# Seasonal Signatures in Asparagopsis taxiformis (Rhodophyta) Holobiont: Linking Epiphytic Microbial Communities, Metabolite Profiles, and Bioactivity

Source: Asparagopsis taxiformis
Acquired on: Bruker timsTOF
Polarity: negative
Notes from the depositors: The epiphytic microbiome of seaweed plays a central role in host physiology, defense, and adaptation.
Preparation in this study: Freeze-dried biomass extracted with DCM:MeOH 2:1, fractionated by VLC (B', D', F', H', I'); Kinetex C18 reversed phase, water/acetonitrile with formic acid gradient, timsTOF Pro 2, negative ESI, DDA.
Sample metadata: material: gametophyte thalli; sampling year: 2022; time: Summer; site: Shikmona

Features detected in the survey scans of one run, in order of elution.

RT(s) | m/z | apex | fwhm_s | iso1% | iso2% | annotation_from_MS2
31 | 667.0468 | 5.4e3 | 6 | - | - |
31 | 496.9490 | 5.0e3 | 9 | - | - |
31 | 470.9068 | 4.6e3 | 7 | - | - |
31 | 423.0334 | 4.5e3 | 9 | - | - |
31 | 408.9499 | 4.5e3 | 7 | - | - |
31 | 556.9574 | 4.4e3 | 8 | - | - |
31 | 208.9095 | 4.4e3 | 8 | - | - |
31 | 494.9512 | 4.0e3 | 9 | - | - |
31 | 520.9923 | 3.6e3 | 9 | - | - |
31 | 304.9323 | 3.6e3 | 9 | - | - |
31 | 110.9433 | 3.5e3 | 9 | - | - |
31 | 518.9951 | 3.4e3 | 8 | - | - |
31 | 379.0859 | 3.2e3 | 7 | - | - |
31 | 508.9598 | 2.8e3 | 9 | - | - |
33 | 176.9812 | 9.2e4 | 13 | 15 | 43 |
33 | 311.0399 | 6.4e4 | 9 | 23 | 48 |
33 | 417.0868 | 4.8e4 | 11 | 26 | 16 |
33 | 283.0291 | 4.1e4 | 13 | - | - |
33 | 318.9932 | 3.3e4 | 13 | - | - |
33 | 477.0966 | 2.6e4 | 11 | 39 | 33 |
33 | 356.9877 | 2.1e4 | 9 | - | - |
33 | 393.0425 | 2.0e4 | 11 | 29 | 55 |
33 | 354.9896 | 1.9e4 | 9 | - | - |
33 | 222.9288 | 1.6e4 | 11 | 19 | - |
33 | 220.9307 | 1.6e4 | 11 | - | - |
33 | 559.0974 | 9.8e3 | 11 | - | - |
33 | 364.9408 | 8.8e3 | 11 | - | - |
33 | 438.9895 | 8.6e3 | 11 | - | - |
33 | 297.1192 | 8.6e3 | 9 | - | - |
33 | 168.9143 | 8.0e3 | 8 | - | - |
33 | 498.9997 | 7.7e3 | 9 | - | - |
33 | 252.9379 | 6.3e3 | 11 | - | - |
33 | 254.9352 | 6.2e3 | 11 | - | - |
33 | 535.0532 | 6.0e3 | 8 | - | - |
33 | 322.9883 | 6.0e3 | 9 | - | - |
33 | 182.9382 | 5.9e3 | 9 | - | - |
33 | 206.9824 | 5.2e3 | 11 | - | - |
33 | 274.9621 | 4.9e3 | 8 | - | - |
33 | 170.9786 | 4.6e3 | 11 | - | - |
33 | 469.0296 | 4.2e3 | 11 | - | - |
33 | 507.0439 | 3.8e3 | 11 | - | - |
33 | 561.0953 | 3.7e3 | 8 | - | - |
33 | 444.9871 | 3.7e3 | 7 | - | - |
33 | 143.0351 | 3.2e3 | 13 | - | - |
33 | 235.0831 | 3.1e3 | 13 | - | - |
33 | 302.9336 | 2.9e3 | 9 | - | - |
33 | 657.0734 | 2.8e3 | 8 | - | - |
35 | 335.0841 | 1.1e5 | 13 | 26 | 17 |
35 | 192.9588 | 2.6e4 | 9 | - | - |
35 | 299.0066 | 1.1e4 | 11 | - | - |
35 | 299.0989 | 1.1e4 | 15 | - | - |
35 | 276.9826 | 9.0e3 | 13 | - | - |
35 | 194.9559 | 8.7e3 | 8 | - | - |
35 | 236.9083 | 8.7e3 | 8 | - | - |
35 | 238.9065 | 7.3e3 | 8 | - | - |
35 | 134.9705 | 6.7e3 | 9 | - | - |
35 | 278.9799 | 6.4e3 | 11 | - | - |
35 | 485.0495 | 6.3e3 | 14 | - | - |
35 | 425.0402 | 5.3e3 | 13 | - | - |
35 | 575.0760 | 5.0e3 | 8 | - | - |
35 | 441.0182 | 4.1e3 | 7 | - | - |
35 | 252.7386 | 3.3e3 | 16 | - | - |
35 | 403.0710 | 3.2e3 | 8 | - | - |
36 | 201.0257 | 5.7e5 | 13 | 17 | 14 |
36 | 343.0376 | 7.6e4 | 12 | 37 | 34 |
36 | 359.0150 | 4.2e4 | 12 | 23 | 16 |
36 | 187.0100 | 2.8e4 | 12 | 17 | 15 |
36 | 301.0271 | 2.3e4 | 9 | 33 | 35 |
36 | 143.0202 | 1.3e4 | 12 | - | - |
36 | 493.0741 | 9.4e3 | 9 | - | - |
36 | 329.0221 | 9.2e3 | 14 | - | - |
36 | 501.0265 | 6.2e3 | 10 | - | - |
36 | 411.0829 | 5.5e3 | 9 | - | - |
36 | 321.0687 | 5.4e3 | 9 | - | - |
36 | 351.0616 | 4.9e3 | 9 | - | - |
36 | 150.9484 | 3.7e3 | 7 | - | - |
36 | 487.0483 | 3.6e3 | 14 | - | - |
36 | 330.0233 | 3.6e3 | 14 | - | - |
36 | 331.0199 | 3.4e3 | 7 | - | - |
36 | 234.9751 | 2.9e3 | 10 | - | - |
38 | 217.0033 | 2.1e5 | 15 | 7 | 2 |
38 | 159.0151 | 3.5e4 | 10 | 15 | 17 |
38 | 174.9925 | 3.2e4 | 14 | - | - |
38 | 157.0358 | 3.0e4 | 15 | 17 | 15 |
38 | 202.9876 | 1.3e4 | 12 | - | - |
38 | 317.0047 | 1.2e4 | 11 | - | - |
38 | 374.9921 | 6.9e3 | 10 | - | - |
38 | 173.0134 | 6.7e3 | 18 | - | - |
38 | 344.9997 | 6.1e3 | 8 | - | - |
38 | 115.0251 | 4.7e3 | 10 | - | - |
38 | 220.9962 | 4.6e3 | 12 | - | - |
38 | 236.9926 | 4.5e3 | 9 | - | - |
38 | 132.9822 | 4.2e3 | 12 | - | - |
38 | 117.0043 | 4.2e3 | 8 | - | - |
38 | 287.0112 | 3.9e3 | 8 | - | - |
38 | 332.9823 | 3.2e3 | 7 | - | - |
38 | 200.8377 | 2.8e3 | 13 | - | - |
44 | 142.9172 | 3.0e3 | 14 | - | - |
172 | 141.0170 | 6.7e3 | 243 | - | - |
258 | 420.1875 | 3.4e3 | 7 | - | - |
261 | 394.8513 | 4.1e3 | 186 | - | - |
268 | 194.9061 | 9.6e3 | 248 | - | - |
272 | 222.9152 | 5.7e3 | 279 | - | - |
285 | 242.1766 | 5.1e3 | 11 | - | - |
286 | 288.8875 | 3.3e3 | 133 | - | - |
303 | 181.1348 | 2.3e5 | 10 | 11 | 1 |
303 | 154.1238 | 3.6e3 | 9 | - | - |
320 | 239.0779 | 2.6e4 | 31 | 17 | - |
320 | 261.0599 | 4.5e3 | 31 | - | - |
322 | 448.6446 | 3.9e3 | 7 | - | - |
323 | 221.0673 | 4.5e3 | 30 | - | - |
325 | 418.2000 | 1.3e5 | 9 | 24 | 4 |
325 | 440.1820 | 7.0e3 | 10 | 30 | - |
325 | 480.1746 | 3.1e3 | 9 | - | - |
326 | 157.1237 | 8.1e3 | 10 | - | - |
329 | 293.1764 | 1.2e5 | 8 | 20 | 2 | C17H25O4-
329 | 236.1059 | 4.0e4 | 8 | 15 | - |
329 | 221.1548 | 2.4e4 | 8 | 15 | - |
329 | 220.1472 | 1.2e4 | 6 | - | - |
329 | 315.1583 | 8.0e3 | 5 | - | - |
329 | 355.1510 | 3.8e3 | 6 | - | - |
329 | 306.1717 | 3.8e3 | 7 | - | - |
329 | 461.1150 | 2.8e3 | 6 | - | - |
333 | 277.1814 | 2.7e4 | 8 | 18 | - |
333 | 309.1715 | 8.6e3 | 13 | 25 | - |
334 | 544.5772 | 3.0e3 | 22 | - | - |
337 | 542.5788 | 1.1e4 | 22 | - | - |
337 | 538.5826 | 1.1e4 | 23 | - | - |
339 | 540.5806 | 1.7e4 | 22 | - | - |
339 | 492.5943 | 1.4e4 | 7 | - | - |
339 | 494.5925 | 1.3e4 | 6 | - | - |
339 | 490.5966 | 6.5e3 | 7 | - | - |
339 | 496.5904 | 6.5e3 | 6 | - | - |
339 | 240.8330 | 4.7e3 | 8 | - | - |
339 | 536.5847 | 3.2e3 | 23 | - | - |
342 | 397.0981 | 3.1e3 | 8 | - | - |
351 | 144.9755 | 3.6e3 | 65 | - | - |
353 | 328.8801 | 4.7e3 | 198 | - | - |
362 | 206.9502 | 1.1e4 | 145 | - | - |
362 | 100.9858 | 5.1e3 | 73 | - | - |
362 | 255.1605 | 5.0e3 | 10 | - | - |
362 | 269.1219 | 2.8e3 | 10 | - | - |
363 | 171.1390 | 4.3e3 | 9 | - | - |
364 | 294.9042 | 1.0e4 | 132 | - | - |
364 | 447.1339 | 3.2e3 | 4 | - | - |
366 | 209.1550 | 3.1e3 | 10 | - | - |
368 | 277.1811 | 4.5e5 | 7 | 18 | 2 |
368 | 211.1703 | 5.9e3 | 7 | - | - |
368 | 299.1632 | 5.6e3 | 7 | - | - |
368 | 377.1064 | 4.3e3 | 7 | - | - |
373 | 162.9602 | 3.5e3 | 114 | - | - |
374 | 206.1552 | 5.1e3 | 8 | - | - |
376 | 235.1218 | 3.1e4 | 6 | 16 | - |
376 | 221.1549 | 1.9e4 | 6 | 16 | - |
376 | 292.1924 | 1.4e4 | 6 | 18 | - |
376 | 400.8684 | 1.0e4 | 68 | - | - |
376 | 352.2140 | 3.8e3 | 5 | - | - |
379 | 228.9322 | 1.4e4 | 148 | - | - |
379 | 334.8968 | 1.3e4 | 92 | - | - |
379 | 310.8781 | 3.0e3 | 109 | - | - |
381 | 223.0286 | 9.9e3 | 6 | 23 | - |
381 | 239.0603 | 5.2e3 | 6 | - | - |
381 | 350.8706 | 3.2e3 | 95 | - | - |
382 | 416.8424 | 3.0e3 | 70 | - | - |
383 | 188.9396 | 2.2e4 | 152 | - | - |
383 | 122.9677 | 8.2e3 | 143 | - | - |
385 | 440.8607 | 4.3e3 | 69 | - | - |
388 | 297.1534 | 1.1e4 | 14 | 22 | - |
388 | 312.9145 | 6.8e3 | 135 | - | - |
388 | 204.9135 | 4.1e3 | 101 | - | - |
390 | 506.8326 | 3.0e3 | 71 | - | - |
397 | 549.2352 | 1.3e4 | 7 | 28 | - |
397 | 571.2174 | 8.8e3 | 7 | 31 | - |
397 | 611.2103 | 4.7e3 | 8 | - | - |
398 | 527.2537 | 6.6e4 | 6 | 25 | 8 |
398 | 445.1869 | 2.8e4 | 6 | 29 | - |
398 | 265.1085 | 1.0e4 | 8 | 17 | - |
398 | 145.0507 | 5.7e3 | 8 | - | - |
398 | 385.1657 | 4.2e3 | 13 | - | - |
398 | 421.1420 | 4.2e3 | 7 | - | - |
398 | 544.9670 | 4.0e3 | 5 | - | - |
398 | 425.1584 | 3.8e3 | 6 | - | - |
398 | 677.1808 | 3.5e3 | 8 | - | - |
400 | 771.3385 | 8.0e3 | 6 | 59 | - |
400 | 350.2335 | 3.6e3 | 9 | - | - |
401 | 455.2419 | 4.5e3 | 9 | - | - |
402 | 265.1482 | 1.5e4 | 7 | - | - |
402 | 367.2164 | 9.0e3 | 8 | 24 | - |
405 | 337.2056 | 3.9e3 | 7 | - | - |
405 | 601.2699 | 3.7e3 | 8 | - | - |
406 | 291.2002 | 9.7e3 | 10 | 20 | - |
406 | 553.2696 | 7.5e3 | 7 | 35 | - |
406 | 140.9783 | 4.1e3 | 145 | - | - |
406 | 263.1332 | 2.9e3 | 5 | - | - |
410 | 395.2442 | 1.2e4 | 7 | 21 | - |
410 | 349.1027 | 4.8e3 | 9 | - | - |
410 | 429.2969 | 4.4e3 | 6 | - | - |
410 | 269.1332 | 3.5e3 | 7 | - | - |
410 | 431.2207 | 2.9e3 | 5 | - | - |
412 | 594.9642 | 5.7e3 | 6 | - | - |
415 | 270.1412 | 5.9e4 | 6 | 29 | - |
415 | 325.1849 | 5.9e4 | 11 | 21 | 6 |
415 | 311.1692 | 3.6e4 | 10 | 19 | 5 |
415 | 563.2702 | 1.0e4 | 8 | 28 | - |
415 | 271.1408 | 8.8e3 | 6 | - | - |
415 | 541.2876 | 8.1e3 | 6 | - | - |
415 | 603.2637 | 3.7e3 | 6 | - | - |
415 | 471.1418 | 3.2e3 | 11 | - | - |
415 | 449.1598 | 2.9e3 | 11 | - | - |
416 | 365.1753 | 4.0e3 | 10 | - | - |
417 | 351.2215 | 1.8e4 | 6 | 20 | - |
418 | 309.1748 | 5.7e3 | 6 | - | - |
420 | 381.2323 | 6.8e3 | 8 | - | - |
421 | 305.2160 | 6.4e3 | 12 | - | - |
421 | 274.1819 | 5.3e3 | 5 | - | - |
422 | 199.1708 | 1.2e4 | 7 | - | - |
424 | 481.2579 | 1.7e4 | 7 | 21 | - |
425 | 555.2854 | 6.1e5 | 7 | 28 | 8 |
425 | 277.1490 | 2.0e5 | 7 | 30 | - |
425 | 577.2681 | 4.8e4 | 9 | 29 | 10 |
425 | 278.1488 | 2.6e4 | 7 | 24 | - |
425 | 599.2491 | 2.2e4 | 10 | 26 | - |
425 | 639.2418 | 1.0e4 | 11 | 31 | - |
425 | 637.2887 | 6.3e3 | 8 | 39 | - |
425 | 297.2442 | 5.9e3 | 15 | - | - |
425 | 655.2122 | 4.8e3 | 7 | - | - |
425 | 705.2133 | 4.7e3 | 12 | 38 | - |
425 | 659.2706 | 4.6e3 | 10 | - | - |
425 | 705.2930 | 3.8e3 | 6 | - | - |
425 | 613.2443 | 3.3e3 | 10 | - | - |
427 | 498.2631 | 1.2e4 | 7 | 25 | - |
427 | 271.2285 | 4.5e3 | 5 | - | - |
427 | 617.2787 | 2.9e3 | 12 | - | - |
427 | 505.3023 | 2.8e3 | 7 | - | - |
428 | 350.2378 | 3.5e3 | 6 | - | - |
430 | 312.2548 | 5.1e3 | 6 | - | - |
431 | 483.2734 | 5.2e4 | 6 | 22 | 5 | LPG 16:0, C22H45O9P [M-H]-
431 | 325.1850 | 3.6e4 | 10 | 22 | 5 |
431 | 505.2553 | 7.7e3 | 6 | - | - |
431 | 527.2376 | 3.9e3 | 6 | - | - |
431 | 450.2630 | 3.7e3 | 6 | - | - |
433 | 293.1781 | 8.5e3 | 9 | - | - |
433 | 581.3014 | 4.0e3 | 6 | - | - |
433 | 586.2795 | 3.2e3 | 8 | - | - |
434 | 421.2269 | 9.4e4 | 6 | 23 | 6 |
434 | 443.2090 | 4.9e3 | 6 | - | - |
434 | 383.2444 | 3.4e3 | 13 | - | - |
434 | 531.3180 | 3.2e3 | 9 | - | - |
437 | 284.1567 | 1.5e4 | 8 | 35 | - |
437 | 295.2288 | 4.2e3 | 13 | - | - |
438 | 509.2888 | 5.9e3 | 7 | - | - |
439 | 334.8969 | 6.3e3 | 23 | - | - |
439 | 299.2598 | 3.7e3 | 9 | - | - |
440 | 294.9043 | 5.5e3 | 22 | - | - |
440 | 312.9148 | 3.7e3 | 55 | - | - |
441 | 228.9323 | 8.2e3 | 64 | - | - |
441 | 413.3388 | 3.2e3 | 5 | - | - |
443 | 500.2788 | 5.2e4 | 6 | 26 | 6 |
443 | 522.2604 | 8.1e3 | 7 | - | - |
443 | 524.2785 | 6.7e3 | 6 | - | - |
443 | 225.1864 | 4.0e3 | 7 | - | - |
445 | 599.3205 | 5.0e3 | 7 | - | - |
445 | 658.2021 | 3.9e3 | 14 | - | - |
445 | 544.2430 | 3.4e3 | 6 | - | - |
446 | 339.2004 | 2.9e4 | 8 | 20 | - |
448 | 653.3019 | 4.9e3 | 6 | - | - |
449 | 213.1863 | 4.0e3 | 7 | - | - |
451 | 653.3763 | 7.1e4 | 6 | 32 | 9 |
451 | 713.3972 | 4.5e4 | 6 | 36 | 9 |
451 | 675.3582 | 2.0e4 | 7 | 35 | - |
451 | 697.3403 | 8.9e3 | 7 | 43 | - |
451 | 699.3718 | 5.8e3 | 6 | 41 | - |
451 | 737.3322 | 4.4e3 | 9 | - | - |
451 | 735.3791 | 3.0e3 | 9 | - | - |
452 | 689.3527 | 5.9e3 | 6 | - | - |
454 | 583.3166 | 8.8e3 | 6 | 31 | - |
455 | 369.3017 | 7.3e3 | 8 | 32 | - |
456 | 452.2791 | 1.5e4 | 6 | 25 | - |
456 | 474.2612 | 2.9e3 | 5 | - | - |
458 | 297.2442 | 6.2e3 | 10 | - | - |
458 | 243.1971 | 4.0e3 | 45 | - | - |
460 | 473.2832 | 1.4e4 | 5 | 28 | - |
461 | 526.2945 | 5.3e3 | 5 | 35 | - |
461 | 417.2107 | 3.4e3 | 10 | - | - |
464 | 459.3122 | 4.1e3 | 5 | - | - |
465 | 299.2022 | 2.0e4 | 7 | 24 | - |
465 | 478.2945 | 1.4e4 | 7 | 27 | - | LPE 18:1, C23H46NO7P [M-H]-
465 | 623.4171 | 1.3e4 | 6 | 44 | - |
465 | 321.2109 | 4.6e3 | 7 | - | - |
468 | 357.2542 | 3.8e3 | 6 | - | - |
469 | 263.1659 | 3.3e3 | 4 | - | - |
470 | 299.2599 | 3.7e3 | 7 | - | - |
471 | 528.3104 | 9.3e3 | 7 | 37 | - |
471 | 466.2945 | 4.6e3 | 10 | - | - |
472 | 233.1551 | 1.6e4 | 6 | 15 | - |
472 | 239.2020 | 9.0e3 | 7 | - | - |
473 | 255.2335 | 4.5e4 | 10 | 19 | - |
478 | 301.2179 | 5.3e3 | 7 | - | - |
479 | 227.2021 | 1.1e5 | 7 | 16 | - |
482 | 504.3107 | 9.5e3 | 5 | 30 | - |
482 | 277.2179 | 5.5e3 | 11 | - | - |
486 | 250.1456 | 3.8e3 | 5 | - | - |
487 | 491.3234 | 1.1e4 | 6 | 21 | - |
487 | 551.3441 | 6.6e3 | 6 | 31 | - |
487 | 513.3052 | 3.2e3 | 5 | - | - |
487 | 527.2994 | 2.9e3 | 8 | - | - |
489 | 327.2909 | 4.4e3 | 7 | - | - |
494 | 666.0599 | 5.3e3 | 6 | - | - |
495 | 480.3100 | 1.0e4 | 6 | 24 | - |
496 | 205.1600 | 2.1e5 | 7 | 16 | 1 |
497 | 511.3291 | 3.0e3 | 21 | - | - |
500 | 253.2178 | 1.4e5 | 8 | 17 | - |
501 | 281.2491 | 1.2e4 | 18 | 20 | - |
503 | 291.1971 | 2.9e4 | 6 | 21 | - |
506 | 303.2334 | 2.0e4 | 8 | 22 | - |
508 | 241.2175 | 1.2e5 | 7 | 16 | - |
508 | 506.3254 | 1.7e4 | 7 | 27 | - |
510 | 429.2478 | 4.8e3 | 74 | 38 | - |
510 | 397.3328 | 3.2e3 | 7 | - | - |
512 | 279.2335 | 1.1e5 | 8 | 20 | - |
512 | 353.3067 | 3.0e4 | 7 | 26 | - |
512 | 271.2284 | 8.1e3 | 61 | 22 | - |
513 | 664.2484 | 3.6e3 | 9 | - | - |
513 | 343.2680 | 2.8e3 | 77 | - | - |
514 | 433.3325 | 3.1e3 | 6 | - | - |
516 | 532.3419 | 6.0e3 | 7 | - | - |
518 | 301.2178 | 9.7e3 | 17 | - | - |
520 | 690.2837 | 6.4e3 | 102 | - | - |
521 | 439.3071 | 2.0e4 | 11 | 27 | - | C25H43O6-
521 | 525.3439 | 5.9e3 | 30 | - | - |
521 | 284.2602 | 2.8e3 | 74 | - | - |
523 | 484.3063 | 7.8e3 | 5 | - | - |
524 | 622.2379 | 4.0e3 | 6 | - | - |
524 | 465.3060 | 3.9e3 | 6 | - | - |
526 | 267.2335 | 3.6e4 | 11 | 19 | - |
526 | 352.3228 | 1.9e4 | 6 | - | - |
526 | 351.2908 | 1.7e4 | 7 | 29 | - |
526 | 412.3435 | 1.3e4 | 6 | 34 | - |
526 | 334.3120 | 5.1e3 | 7 | - | - |
527 | 472.3470 | 5.5e3 | 6 | - | - |
527 | 522.3817 | 3.3e3 | 11 | - | - |
529 | 341.2710 | 3.7e3 | 7 | - | - |
529 | 534.3813 | 2.8e3 | 24 | - | - |
530 | 534.3031 | 6.6e3 | 7 | - | - |
530 | 350.3070 | 5.3e3 | 17 | - | - |
530 | 428.3388 | 4.8e3 | 10 | - | - |
533 | 467.2314 | 5.1e3 | 76 | 37 | - |
533 | 479.3202 | 5.0e3 | 5 | - | - |
534 | 672.2938 | 3.4e3 | 25 | 34 | - |
534 | 465.2245 | 3.0e3 | 54 | - | - |
535 | 680.3183 | 3.9e3 | 39 | 41 | - |
537 | 255.2333 | 1.7e6 | 8 | 16 | 2 |
537 | 585.5287 | 2.2e4 | 8 | 41 | - |
537 | 323.2207 | 4.9e3 | 8 | - | - |
537 | 491.3207 | 4.6e3 | 6 | - | - |
537 | 295.2260 | 4.5e3 | 8 | - | - |
537 | 337.2367 | 4.0e3 | 8 | - | - |
537 | 561.4378 | 3.6e3 | 8 | - | - |
537 | 313.1922 | 3.2e3 | 6 | - | - |
537 | 729.6261 | 3.0e3 | 9 | 68 | - |
538 | 516.2884 | 3.8e3 | 40 | - | - |
540 | 590.4462 | 7.6e3 | 6 | 42 | - |
542 | 355.3221 | 8.5e4 | 6 | 26 | 4 | C22H43O3-
542 | 667.4095 | 1.5e4 | 6 | 38 | - |
542 | 461.3635 | 6.8e3 | 10 | 35 | - |
543 | 447.2376 | 3.5e3 | 64 | - | - |
543 | 371.0658 | 3.3e3 | 7 | - | - |
545 | 443.2424 | 6.1e4 | 64 | 28 | 44 |
546 | 303.2331 | 1.6e4 | 11 | 25 | - |
546 | 651.4473 | 1.2e4 | 9 | 35 | - |
548 | 339.2340 | 4.2e3 | 8 | - | - |
548 | 637.4321 | 3.4e3 | 10 | - | - |
550 | 281.2488 | 6.9e5 | 9 | 21 | 2 |
550 | 655.4216 | 1.4e5 | 8 | 45 | 10 |
550 | 691.3982 | 5.8e4 | 8 | 42 | 42 | C39H60ClO8-
550 | 611.5439 | 1.1e4 | 9 | 46 | - |
552 | 295.2645 | 1.5e4 | 14 | 18 | - |
552 | 787.4664 | 3.5e3 | 7 | - | - |
554 | 737.4512 | 7.6e4 | 6 | 41 | 14 |
554 | 563.3986 | 3.1e3 | 11 | - | - |
556 | 695.3123 | 2.2e4 | 5 | 34 | - |
556 | 681.2960 | 8.2e3 | 5 | - | - |
556 | 590.4455 | 6.7e3 | 7 | - | - |
556 | 607.4247 | 6.1e3 | 7 | - | - |
558 | 763.4665 | 1.7e4 | 7 | 45 | - |
558 | 469.2874 | 4.5e3 | 53 | 30 | - |
561 | 813.4821 | 5.9e3 | 7 | - | - |
561 | 236.9164 | 4.2e3 | 44 | - | - |
561 | 602.4461 | 3.5e3 | 11 | - | - |
563 | 574.4518 | 5.8e3 | 7 | - | - |
565 | 269.2489 | 1.5e5 | 17 | 19 | 2 |
565 | 407.2657 | 1.2e5 | 64 | 30 | 11 |
565 | 467.2868 | 3.6e4 | 51 | 33 | - |
565 | 665.4404 | 9.0e3 | 9 | 33 | - |
565 | 789.4828 | 5.2e3 | 7 | - | - |
565 | 599.5444 | 4.0e3 | 17 | 47 | - |
567 | 839.4985 | 3.3e4 | 7 | 48 | - |
567 | 453.2711 | 2.6e4 | 38 | 30 | 12 |
567 | 577.4149 | 1.1e4 | 11 | 34 | - |
567 | 651.4479 | 4.5e3 | 11 | - | - |
